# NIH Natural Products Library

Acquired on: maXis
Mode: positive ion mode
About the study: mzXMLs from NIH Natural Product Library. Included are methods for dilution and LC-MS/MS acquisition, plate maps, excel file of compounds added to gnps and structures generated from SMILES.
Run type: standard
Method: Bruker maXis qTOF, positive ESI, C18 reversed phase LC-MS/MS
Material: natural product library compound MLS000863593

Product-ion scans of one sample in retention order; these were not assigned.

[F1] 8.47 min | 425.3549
171.008 | 12
184.891 | 12
188.131 | 15
200.859 | 15
213.189 | 13
219.100 | 14
267.153 | 12
273.172 | 12
295.144 | 12
339.183 | 13
346.732 | 19
357.213 | 18
385.174 | 15
425.361 | 100

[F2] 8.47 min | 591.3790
175.037 | 43
186.078 | 47
202.904 | 51
208.068 | 45
257.735 | 48
282.033 | 47
374.183 | 45
479.266 | 66
480.261 | 64
509.815 | 44
531.368 | 52
553.036 | 58
589.403 | 100
591.387 | 79

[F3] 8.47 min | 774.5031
133.067 | 25
227.171 | 25
260.173 | 26
261.146 | 25
306.163 | 27
316.144 | 27
335.167 | 39
352.175 | 36
551.291 | 25
602.359 | 26
643.353 | 25
658.404 | 28
714.491 | 40
774.509 | 100

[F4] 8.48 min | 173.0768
116.064 | 37
118.064 | 31
128.028 | 37
128.967 | 21
134.135 | 58
142.068 | 25
144.077 | 33
145.070 | 37
149.189 | 41
155.061 | 32
156.084 | 72
157.095 | 52
158.096 | 37
159.093 | 100

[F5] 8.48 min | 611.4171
129.997 | 12
158.964 | 27
214.184 | 13
238.004 | 13
255.232 | 21
267.013 | 12
283.259 | 26
285.005 | 12
323.991 | 12
339.158 | 12
497.243 | 12
569.373 | 24
609.413 | 13
611.423 | 100

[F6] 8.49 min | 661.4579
133.064 | 18
161.061 | 24
179.070 | 19
189.055 | 20
207.065 | 32
225.077 | 85
226.081 | 14
377.192 | 20
489.318 | 42
495.271 | 12
549.338 | 25
601.444 | 34
602.447 | 11
661.465 | 100

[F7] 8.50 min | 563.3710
156.990 | 14
158.958 | 14
226.947 | 24
253.877 | 14
281.291 | 15
343.692 | 13
357.141 | 23
380.198 | 16
560.411 | 14
560.530 | 17
560.587 | 14
561.396 | 44
561.522 | 22
563.377 | 100

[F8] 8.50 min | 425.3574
135.005 | 39
146.977 | 44
173.073 | 37
185.891 | 45
250.180 | 37
253.141 | 39
298.356 | 51
311.286 | 39
357.145 | 100
380.384 | 34
398.184 | 47
407.150 | 40
407.299 | 38
423.324 | 38

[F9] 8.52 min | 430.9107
147.993 | 18
158.962 | 43
172.042 | 20
220.767 | 24
220.788 | 13
226.949 | 21
309.271 | 27
311.295 | 81
312.297 | 49
313.297 | 26
359.247 | 20
364.282 | 16
373.133 | 21
429.337 | 100

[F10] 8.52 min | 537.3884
108.087 | 77
129.988 | 75
158.969 | 70
162.057 | 73
185.067 | 83
205.977 | 70
224.020 | 67
265.973 | 73
282.276 | 80
289.166 | 67
293.044 | 86
308.151 | 70
318.792 | 100
535.360 | 69

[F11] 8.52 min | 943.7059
158.966 | 14
217.109 | 13
226.947 | 23
244.984 | 15
346.783 | 14
379.912 | 14
437.219 | 14
533.335 | 14
719.468 | 29
831.601 | 31
832.602 | 25
920.712 | 13
941.643 | 13
943.718 | 100

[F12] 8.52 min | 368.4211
117.980 | 19
160.990 | 23
172.113 | 19
187.149 | 22
198.115 | 29
201.966 | 28
222.129 | 19
247.918 | 27
275.083 | 23
283.267 | 21
337.294 | 22
339.150 | 20
366.290 | 28
368.424 | 100

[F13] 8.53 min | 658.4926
161.061 | 60
179.071 | 33
189.054 | 37
207.062 | 100
225.080 | 93
243.090 | 55
354.982 | 32
437.203 | 45
489.306 | 67
489.312 | 36
546.381 | 32
549.336 | 62
601.447 | 90
658.501 | 63

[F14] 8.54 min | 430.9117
106.065 | 49
109.102 | 36
128.109 | 44
129.990 | 55
137.132 | 44
158.967 | 50
184.887 | 55
226.952 | 42
309.285 | 56
310.345 | 53
311.295 | 100
312.302 | 51
429.273 | 41
429.318 | 51

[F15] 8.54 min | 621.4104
164.083 | 13
168.934 | 12
187.103 | 13
226.951 | 11
265.957 | 11
284.820 | 12
297.281 | 11
300.295 | 12
469.373 | 13
565.371 | 13
597.343 | 12
618.475 | 11
619.427 | 27
621.417 | 100

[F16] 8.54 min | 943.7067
226.953 | 26
266.941 | 18
379.922 | 19
441.299 | 29
465.264 | 19
583.862 | 19
590.358 | 34
607.332 | 22
657.678 | 19
719.470 | 25
831.592 | 48
832.588 | 22
910.738 | 19
943.711 | 100

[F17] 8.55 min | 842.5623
129.972 | 28
177.147 | 29
193.193 | 23
216.928 | 26
226.953 | 54
279.085 | 26
282.149 | 46
283.145 | 34
284.995 | 25
294.933 | 37
300.165 | 27
346.168 | 43
362.928 | 35
842.572 | 100

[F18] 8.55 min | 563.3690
147.098 | 12
158.965 | 22
196.979 | 12
226.955 | 24
282.285 | 19
300.253 | 12
367.758 | 12
395.389 | 13
427.362 | 13
480.223 | 13
560.512 | 14
561.237 | 13
561.397 | 31
563.370 | 100

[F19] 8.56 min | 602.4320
133.062 | 23
161.059 | 53
179.071 | 24
189.055 | 50
207.065 | 47
225.076 | 100
376.173 | 19
433.251 | 51
490.310 | 16
493.277 | 23
545.383 | 78
546.376 | 16
600.424 | 19
602.439 | 53

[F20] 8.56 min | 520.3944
107.967 | 40
108.087 | 36
129.071 | 38
149.100 | 72
150.103 | 36
191.106 | 68
193.121 | 37
250.143 | 100
278.145 | 54
296.153 | 54
387.242 | 40
517.396 | 40
518.333 | 65
518.381 | 45

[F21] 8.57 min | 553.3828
107.967 | 15
199.090 | 15
298.346 | 18
361.192 | 17
399.316 | 18
429.315 | 16
459.324 | 16
525.016 | 15
550.625 | 37
551.308 | 20
551.367 | 26
551.634 | 48
551.814 | 15
553.386 | 100

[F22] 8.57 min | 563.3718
158.962 | 29
226.950 | 15
258.169 | 12
281.302 | 20
282.263 | 12
282.288 | 14
313.273 | 11
356.844 | 15
366.237 | 12
496.341 | 12
560.893 | 12
561.387 | 38
561.512 | 13
563.378 | 100

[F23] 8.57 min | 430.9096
149.018 | 26
158.961 | 54
209.007 | 30
218.102 | 24
226.953 | 31
250.895 | 32
280.937 | 27
282.176 | 33
295.927 | 27
311.295 | 100
315.125 | 24
325.336 | 27
428.305 | 24
429.317 | 89

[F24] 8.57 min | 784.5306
107.073 | 15
122.098 | 100
123.095 | 20
124.087 | 26
154.038 | 11
226.948 | 19
243.943 | 13
300.160 | 19
346.175 | 13
442.232 | 13
666.490 | 11
685.446 | 11
726.469 | 12
726.505 | 13

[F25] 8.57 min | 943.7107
142.837 | 20
226.953 | 81
283.095 | 20
283.213 | 20
286.317 | 25
307.114 | 19
311.935 | 26
467.331 | 19
686.441 | 26
719.482 | 19
721.594 | 21
831.608 | 59
832.572 | 20
943.711 | 100

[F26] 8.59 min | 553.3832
129.993 | 26
135.065 | 27
147.115 | 35
158.983 | 26
184.896 | 31
270.298 | 30
295.150 | 28
298.349 | 45
371.213 | 27
550.628 | 77
550.725 | 26
551.368 | 55
551.636 | 90
553.390 | 100

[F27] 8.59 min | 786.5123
122.096 | 100
123.096 | 13
124.087 | 14
226.949 | 22
242.926 | 8
282.153 | 8
328.156 | 14
383.142 | 8
495.261 | 9
496.264 | 10
551.326 | 11
727.499 | 8
728.531 | 8
786.510 | 42

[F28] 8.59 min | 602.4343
129.986 | 32
161.061 | 31
179.072 | 42
207.063 | 67
225.078 | 100
321.134 | 28
378.189 | 39
488.298 | 37
491.315 | 35
493.283 | 50
545.383 | 59
546.378 | 59
600.429 | 43
602.441 | 81

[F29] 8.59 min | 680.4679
246.154 | 11
307.124 | 14
383.145 | 27
384.142 | 19
439.205 | 51
440.210 | 21
495.266 | 100
496.263 | 14
551.324 | 47
552.334 | 17
607.388 | 27
608.398 | 24
677.468 | 15
680.462 | 27

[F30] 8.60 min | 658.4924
105.069 | 39
199.046 | 42
207.060 | 70
225.076 | 100
343.238 | 44
351.152 | 38
385.189 | 46
420.449 | 40
439.201 | 54
495.271 | 81
520.262 | 42
546.366 | 54
549.337 | 48
655.592 | 39
